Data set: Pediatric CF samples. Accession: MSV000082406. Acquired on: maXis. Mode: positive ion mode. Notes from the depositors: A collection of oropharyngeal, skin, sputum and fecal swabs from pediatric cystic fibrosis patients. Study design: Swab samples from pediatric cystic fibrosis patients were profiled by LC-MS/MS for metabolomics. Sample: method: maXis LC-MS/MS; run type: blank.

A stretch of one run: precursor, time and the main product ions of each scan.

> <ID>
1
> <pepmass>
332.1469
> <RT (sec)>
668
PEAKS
1) [104.888:262]
2) [105.029:7515]
3) [105.063:214]
4) [106.031:1202]
5) [149.055:10000]
6) [150.060:901]
7) [232.163:230]

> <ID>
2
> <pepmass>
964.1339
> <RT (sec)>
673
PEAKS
1) [466.305:2157]
2) [513.395:4065]
3) [959.673:2271]
4) [960.150:9907]
5) [960.648:6309]
6) [961.157:10000]
7) [961.654:5444]
8) [962.157:3850]
9) [962.633:8374]
10) [964.130:2659]

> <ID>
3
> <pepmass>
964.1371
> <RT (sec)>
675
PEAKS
1) [513.390:3130]
2) [514.397:1539]
3) [557.412:1177]
4) [960.143:3440]
5) [960.656:10000]
6) [961.154:9497]
7) [961.655:4351]
8) [962.150:1923]
9) [962.628:6069]
10) [964.133:2034]

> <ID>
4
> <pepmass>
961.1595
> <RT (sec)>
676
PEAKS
1) [249.109:1042]
2) [513.392:4666]
3) [514.399:1857]
4) [557.421:4051]
5) [558.445:898]
6) [957.670:4385]
7) [958.176:9965]
8) [958.680:6359]
9) [959.181:3566]
10) [961.156:10000]

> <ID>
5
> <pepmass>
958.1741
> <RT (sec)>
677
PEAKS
1) [149.091:537]
2) [293.137:847]
3) [466.309:519]
4) [507.864:484]
5) [513.389:5438]
6) [514.393:1827]
7) [515.397:511]
8) [557.425:2941]
9) [558.420:1045]
10) [958.175:10000]

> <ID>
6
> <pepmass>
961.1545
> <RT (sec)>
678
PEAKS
1) [249.109:989]
2) [513.391:7753]
3) [514.402:3127]
4) [557.423:2061]
5) [558.420:3355]
6) [957.667:5013]
7) [958.169:10000]
8) [958.673:6510]
9) [959.182:2728]
10) [961.155:7907]

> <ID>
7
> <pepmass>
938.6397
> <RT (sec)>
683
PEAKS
1) [430.916:1669]
2) [513.394:8071]
3) [514.396:3330]
4) [557.420:4232]
5) [558.424:1753]
6) [935.659:4785]
7) [936.171:10000]
8) [936.655:5240]
9) [936.726:1699]
10) [938.651:9080]

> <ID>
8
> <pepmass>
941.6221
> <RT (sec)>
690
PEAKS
1) [226.951:1322]
2) [232.134:1146]
3) [249.110:1473]
4) [513.396:3359]
5) [938.149:6592]
6) [938.645:10000]
7) [939.140:6973]
8) [939.643:4507]
9) [939.717:1138]
10) [941.625:2158]

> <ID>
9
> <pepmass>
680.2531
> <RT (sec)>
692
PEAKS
1) [337.102:4258]
2) [338.104:917]
3) [365.134:10000]
4) [366.137:2260]
5) [367.139:390]

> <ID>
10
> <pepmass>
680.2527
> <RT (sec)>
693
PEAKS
1) [337.102:4326]
2) [338.106:958]
3) [365.133:10000]
4) [366.136:2052]
5) [367.138:380]

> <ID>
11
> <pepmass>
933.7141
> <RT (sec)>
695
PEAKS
1) [149.091:4282]
2) [177.111:2776]
3) [221.135:3137]
4) [249.109:6206]
5) [293.136:4211]
6) [513.391:10000]
7) [514.396:7183]
8) [557.425:5176]
9) [558.432:4016]
10) [933.708:2181]

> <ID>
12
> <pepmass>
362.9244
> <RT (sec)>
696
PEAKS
1) [90.972:1729]
2) [105.030:10000]
3) [106.033:1604]
4) [120.984:366]
5) [163.072:3398]
6) [164.074:1262]
7) [191.144:448]
8) [225.091:350]
9) [243.090:397]
10) [361.203:331]

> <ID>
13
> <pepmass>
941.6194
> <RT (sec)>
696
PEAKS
1) [334.169:1530]
2) [513.398:2070]
3) [514.392:2637]
4) [557.419:1337]
5) [559.420:1841]
6) [937.663:1157]
7) [938.131:4011]
8) [938.636:10000]
9) [939.138:6318]
10) [939.641:1953]

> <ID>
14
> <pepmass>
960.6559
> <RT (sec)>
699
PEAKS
1) [249.114:872]
2) [293.139:763]
3) [337.105:830]
4) [513.395:3533]
5) [514.400:875]
6) [557.412:1076]
7) [957.669:2795]
8) [958.179:6968]
9) [958.680:3867]
10) [960.657:10000]

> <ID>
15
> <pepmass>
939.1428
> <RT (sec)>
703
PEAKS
1) [249.111:1386]
2) [513.395:9460]
3) [514.400:3249]
4) [557.422:2333]
5) [558.423:1273]
6) [935.665:4495]
7) [936.159:10000]
8) [936.661:4813]
9) [937.166:3302]
10) [939.141:8375]

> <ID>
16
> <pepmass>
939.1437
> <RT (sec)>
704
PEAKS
1) [249.107:2030]
2) [513.390:6604]
3) [514.394:3502]
4) [557.411:4711]
5) [558.428:3356]
6) [935.665:4933]
7) [936.164:10000]
8) [936.655:5637]
9) [937.174:3207]
10) [939.136:7926]

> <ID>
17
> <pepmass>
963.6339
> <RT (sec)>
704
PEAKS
1) [337.106:1133]
2) [513.392:1567]
3) [557.414:1185]
4) [959.175:1426]
5) [960.154:6646]
6) [960.653:10000]
7) [961.161:4583]
8) [961.659:3638]
9) [961.795:1086]
10) [963.629:2869]

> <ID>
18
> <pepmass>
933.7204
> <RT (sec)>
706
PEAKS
1) [99.039:1221]
2) [133.083:1810]
3) [149.091:2820]
4) [249.108:5796]
5) [293.135:3257]
6) [513.393:10000]
7) [514.390:1691]
8) [557.418:6494]
9) [558.420:2637]
10) [933.706:1367]

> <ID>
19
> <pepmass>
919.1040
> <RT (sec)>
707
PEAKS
1) [289.130:2179]
2) [501.387:2308]
3) [513.393:3333]
4) [514.392:3137]
5) [915.724:2455]
6) [916.633:10000]
7) [916.718:2130]
8) [916.759:2455]
9) [917.131:3040]
10) [919.100:3821]

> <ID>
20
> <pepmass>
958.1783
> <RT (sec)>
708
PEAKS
1) [269.126:635]
2) [274.176:724]
3) [377.172:608]
4) [439.734:635]
5) [466.817:867]
6) [513.390:3840]
7) [514.397:2343]
8) [557.423:1619]
9) [558.428:1142]
10) [958.177:10000]

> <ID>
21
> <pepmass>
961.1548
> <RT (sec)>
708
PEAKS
1) [293.139:1511]
2) [513.392:5297]
3) [514.397:2114]
4) [557.422:4283]
5) [558.428:1518]
6) [957.673:7482]
7) [958.178:9250]
8) [958.676:6626]
9) [959.173:3107]
10) [961.155:10000]

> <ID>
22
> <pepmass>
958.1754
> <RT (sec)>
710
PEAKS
1) [507.860:1208]
2) [510.849:803]
3) [513.390:3538]
4) [514.401:912]
5) [515.397:854]
6) [532.334:889]
7) [557.410:2461]
8) [951.638:667]
9) [955.762:906]
10) [958.176:10000]

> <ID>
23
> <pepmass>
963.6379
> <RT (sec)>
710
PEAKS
1) [444.790:1274]
2) [466.310:1393]
3) [513.391:5366]
4) [557.425:1840]
5) [558.408:1350]
6) [960.157:7568]
7) [960.656:9570]
8) [961.159:10000]
9) [961.668:5991]
10) [963.633:1697]

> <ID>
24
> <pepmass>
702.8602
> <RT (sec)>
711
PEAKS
1) [117.090:494]
2) [158.960:1732]
3) [162.993:471]
4) [226.949:3140]
5) [298.982:584]
6) [337.104:857]
7) [338.109:574]
8) [349.306:443]
9) [365.134:10000]
10) [391.235:551]

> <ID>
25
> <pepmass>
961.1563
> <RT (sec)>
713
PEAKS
1) [293.140:1379]
2) [513.389:5276]
3) [514.399:3657]
4) [557.418:3052]
5) [601.448:1356]
6) [957.678:6063]
7) [958.175:9075]
8) [958.686:9188]
9) [959.186:5686]
10) [961.161:10000]

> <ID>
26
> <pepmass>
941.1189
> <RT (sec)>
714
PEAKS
1) [273.108:795]
2) [293.133:1647]
3) [513.390:3430]
4) [514.396:790]
5) [936.662:1899]
6) [937.182:856]
7) [938.139:6484]
8) [938.641:10000]
9) [939.144:7651]
10) [941.121:5127]

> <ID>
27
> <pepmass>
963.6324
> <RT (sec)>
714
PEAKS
1) [510.341:1838]
2) [513.391:3948]
3) [514.392:1656]
4) [557.423:1467]
5) [959.175:1377]
6) [960.145:5039]
7) [960.653:10000]
8) [961.159:5454]
9) [961.652:3948]
10) [963.642:2489]

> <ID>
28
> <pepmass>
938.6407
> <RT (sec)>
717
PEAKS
1) [293.145:1423]
2) [513.389:4802]
3) [514.401:2791]
4) [557.416:4275]
5) [558.418:1047]
6) [935.654:7490]
7) [935.749:1294]
8) [936.161:7188]
9) [936.664:4629]
10) [938.643:10000]

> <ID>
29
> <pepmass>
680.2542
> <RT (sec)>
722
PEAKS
1) [337.104:3752]
2) [338.106:879]
3) [365.135:10000]
4) [366.139:2362]
5) [367.144:224]

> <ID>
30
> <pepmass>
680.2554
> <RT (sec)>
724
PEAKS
1) [243.097:235]
2) [337.103:4319]
3) [338.106:1118]
4) [365.134:10000]
5) [366.137:2413]
6) [367.142:211]

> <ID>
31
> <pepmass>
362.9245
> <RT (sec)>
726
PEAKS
1) [90.973:762]
2) [105.029:10000]
3) [106.031:1282]
4) [163.072:2357]
5) [163.173:577]
6) [164.072:695]
7) [226.957:453]
8) [239.086:364]

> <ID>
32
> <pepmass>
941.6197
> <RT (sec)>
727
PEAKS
1) [488.314:1497]
2) [513.391:4072]
3) [532.360:2419]
4) [558.419:2411]
5) [938.135:9810]
6) [938.648:9536]
7) [939.139:10000]
8) [939.649:3975]
9) [939.780:1512]
10) [941.619:7788]

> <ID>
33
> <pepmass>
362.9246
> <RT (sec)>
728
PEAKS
1) [90.970:522]
2) [105.029:10000]
3) [105.075:430]
4) [106.033:1968]
5) [107.038:502]
6) [158.957:620]
7) [159.970:517]
8) [163.072:4231]
9) [164.075:1019]
10) [319.047:369]

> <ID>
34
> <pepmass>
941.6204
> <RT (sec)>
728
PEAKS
1) [249.113:1124]
2) [293.138:1118]
3) [513.391:3391]
4) [514.400:1848]
5) [558.426:1406]
6) [938.138:5547]
7) [938.648:10000]
8) [939.138:8105]
9) [939.640:2042]
10) [941.627:2834]

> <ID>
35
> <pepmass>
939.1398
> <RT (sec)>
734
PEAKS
1) [249.107:2769]
2) [507.856:1376]
3) [513.390:4551]
4) [514.386:3583]
5) [557.425:2907]
6) [935.667:3513]
7) [936.161:10000]
8) [936.662:7710]
9) [937.173:3984]
10) [939.142:7722]

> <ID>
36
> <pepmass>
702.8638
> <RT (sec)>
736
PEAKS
1) [120.957:1087]
2) [135.002:836]
3) [163.070:1842]
4) [226.947:4368]
5) [243.101:944]
6) [313.189:988]
7) [362.922:1770]
8) [365.135:10000]
9) [365.184:881]
10) [430.911:1339]

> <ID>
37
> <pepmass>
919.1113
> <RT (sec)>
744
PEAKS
1) [226.945:1786]
2) [333.159:2229]
3) [362.929:2015]
4) [488.825:2595]
5) [513.384:3557]
6) [915.752:1786]
7) [916.110:3955]
8) [916.627:10000]
9) [916.739:3220]
10) [919.110:4412]

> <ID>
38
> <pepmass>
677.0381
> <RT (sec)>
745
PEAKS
1) [337.103:4404]
2) [338.105:426]
3) [365.133:10000]
4) [366.135:1522]

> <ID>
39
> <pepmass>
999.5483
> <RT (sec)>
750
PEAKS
1) [127.071:249]
2) [294.945:247]
3) [337.102:10000]
4) [338.107:2124]
5) [339.118:501]
6) [519.102:233]
7) [556.845:240]
8) [685.426:1157]
9) [686.436:790]

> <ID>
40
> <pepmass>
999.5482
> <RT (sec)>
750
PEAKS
1) [226.948:257]
2) [337.103:10000]
3) [337.296:212]
4) [338.105:1833]
5) [664.452:235]
6) [685.435:1443]
7) [686.440:630]

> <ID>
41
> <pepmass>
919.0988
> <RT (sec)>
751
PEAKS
1) [149.089:2842]
2) [165.091:2620]
3) [260.124:1986]
4) [304.207:1747]
5) [557.401:1935]
6) [646.815:1832]
7) [915.811:3098]
8) [916.140:6421]
9) [916.623:10000]
10) [917.117:3186]

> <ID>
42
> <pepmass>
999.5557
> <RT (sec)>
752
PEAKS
1) [337.103:10000]
2) [338.105:1777]
3) [339.109:428]
4) [685.440:1471]
5) [686.443:492]

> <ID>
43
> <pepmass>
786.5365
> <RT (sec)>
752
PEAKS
1) [124.083:10000]
2) [124.126:718]
3) [185.124:689]
4) [200.946:994]
5) [226.947:729]
6) [445.236:1492]
7) [446.237:610]
8) [480.754:571]
9) [720.643:1277]
10) [784.646:819]

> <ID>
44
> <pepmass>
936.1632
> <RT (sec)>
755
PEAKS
1) [249.106:2441]
2) [272.149:1201]
3) [293.141:1520]
4) [422.287:876]
5) [510.332:806]
6) [513.393:6172]
7) [514.389:2001]
8) [557.415:3086]
9) [933.728:978]
10) [936.163:10000]

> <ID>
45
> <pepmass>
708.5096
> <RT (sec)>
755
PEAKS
1) [365.134:10000]
2) [366.139:2365]
3) [495.262:2288]
4) [496.275:595]
5) [551.330:2844]
6) [552.332:791]
7) [607.387:3704]
8) [608.395:1680]
9) [663.451:2646]
10) [664.457:1141]

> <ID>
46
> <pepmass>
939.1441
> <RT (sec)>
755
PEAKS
1) [249.108:1293]
2) [488.317:1622]
3) [513.393:8110]
4) [514.399:2488]
5) [557.417:2124]
6) [558.430:1302]
7) [935.666:6050]
8) [936.160:10000]
9) [936.667:5688]
10) [939.149:7612]

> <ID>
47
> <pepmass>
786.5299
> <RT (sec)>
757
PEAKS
1) [124.083:10000]
2) [125.082:1097]
3) [126.089:260]
4) [263.977:306]
5) [379.918:290]
6) [445.235:1238]
7) [551.351:284]
8) [607.382:263]
9) [720.648:388]
10) [721.654:471]

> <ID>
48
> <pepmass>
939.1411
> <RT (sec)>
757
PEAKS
1) [249.110:1923]
2) [513.387:6205]
3) [514.385:2074]
4) [557.417:3130]
5) [558.420:1791]
6) [935.663:4383]
7) [936.166:6234]
8) [936.673:4713]
9) [937.154:1983]
10) [939.145:10000]

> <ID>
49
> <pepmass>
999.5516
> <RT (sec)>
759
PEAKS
1) [337.103:10000]
2) [338.107:1865]
3) [339.108:334]
4) [685.433:1431]
5) [686.436:421]

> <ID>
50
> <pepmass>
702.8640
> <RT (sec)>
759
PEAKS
1) [89.057:544]
2) [109.097:569]
3) [158.965:1406]
4) [201.161:507]
5) [226.950:3142]
6) [365.093:519]
7) [365.134:10000]
8) [524.818:734]
9) [681.657:1131]
10) [685.438:844]

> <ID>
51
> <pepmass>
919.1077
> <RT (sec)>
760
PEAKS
1) [233.169:2683]
2) [293.136:2993]
3) [513.381:2559]
4) [577.907:2620]
5) [914.656:2031]
6) [916.113:2310]
7) [916.141:2947]
8) [916.624:10000]
9) [917.134:6743]
10) [919.106:6123]

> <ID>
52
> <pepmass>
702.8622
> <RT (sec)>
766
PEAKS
1) [111.117:1221]
2) [159.040:925]
3) [163.073:1122]
4) [184.883:1032]
5) [217.152:942]
6) [226.950:5483]
7) [252.965:906]
8) [337.109:871]
9) [362.921:1464]
10) [365.134:10000]

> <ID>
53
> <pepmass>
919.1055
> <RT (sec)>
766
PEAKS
1) [293.138:4988]
2) [513.396:6138]
3) [915.156:4082]
4) [915.788:3447]
5) [916.130:10000]
6) [916.627:9268]
7) [916.779:4524]
8) [916.827:4866]
9) [917.139:5283]
10) [919.103:8901]

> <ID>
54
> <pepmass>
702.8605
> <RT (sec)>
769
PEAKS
1) [158.960:1026]
2) [163.069:995]
3) [226.948:4905]
4) [337.100:559]
5) [359.158:575]
6) [362.280:734]
7) [362.932:1165]
8) [365.134:10000]
9) [430.906:657]
10) [700.604:534]

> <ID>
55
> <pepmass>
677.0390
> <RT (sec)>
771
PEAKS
1) [226.947:212]
2) [337.102:4023]
3) [338.104:618]
4) [365.133:10000]
5) [366.137:1332]

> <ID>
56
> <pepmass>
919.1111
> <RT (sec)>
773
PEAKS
1) [226.946:2764]
2) [249.108:5381]
3) [488.816:3052]
4) [513.388:5732]
5) [915.782:2908]
6) [916.128:4331]
7) [916.635:8145]
8) [916.767:3752]
9) [917.135:10000]
10) [919.113:6245]

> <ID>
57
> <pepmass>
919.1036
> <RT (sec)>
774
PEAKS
1) [249.105:3926]
2) [437.872:2610]
3) [557.418:4280]
4) [915.729:4014]
5) [915.795:4280]
6) [916.115:3215]
7) [916.626:7231]
8) [916.732:3215]
9) [917.139:4512]
10) [919.106:10000]

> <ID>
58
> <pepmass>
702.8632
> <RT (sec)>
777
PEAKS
1) [184.874:710]
2) [189.044:638]
3) [216.921:550]
4) [226.949:6069]
5) [227.952:809]
6) [243.946:688]
7) [256.962:594]
8) [337.106:665]
9) [362.923:1293]
10) [365.134:10000]

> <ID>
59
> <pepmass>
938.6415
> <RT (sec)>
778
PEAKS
1) [293.136:1059]
2) [513.395:3704]
3) [514.395:2267]
4) [557.413:2944]
5) [935.664:4612]
6) [935.723:1548]
7) [936.163:5264]
8) [936.665:4070]
9) [936.811:1115]
10) [938.639:10000]

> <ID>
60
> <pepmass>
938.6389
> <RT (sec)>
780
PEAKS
1) [249.108:1298]
2) [444.313:1096]
3) [513.394:7422]
4) [514.391:1926]
5) [557.418:2096]
6) [558.413:1041]
7) [935.658:7202]
8) [936.164:10000]
9) [936.673:4258]
10) [938.640:8491]
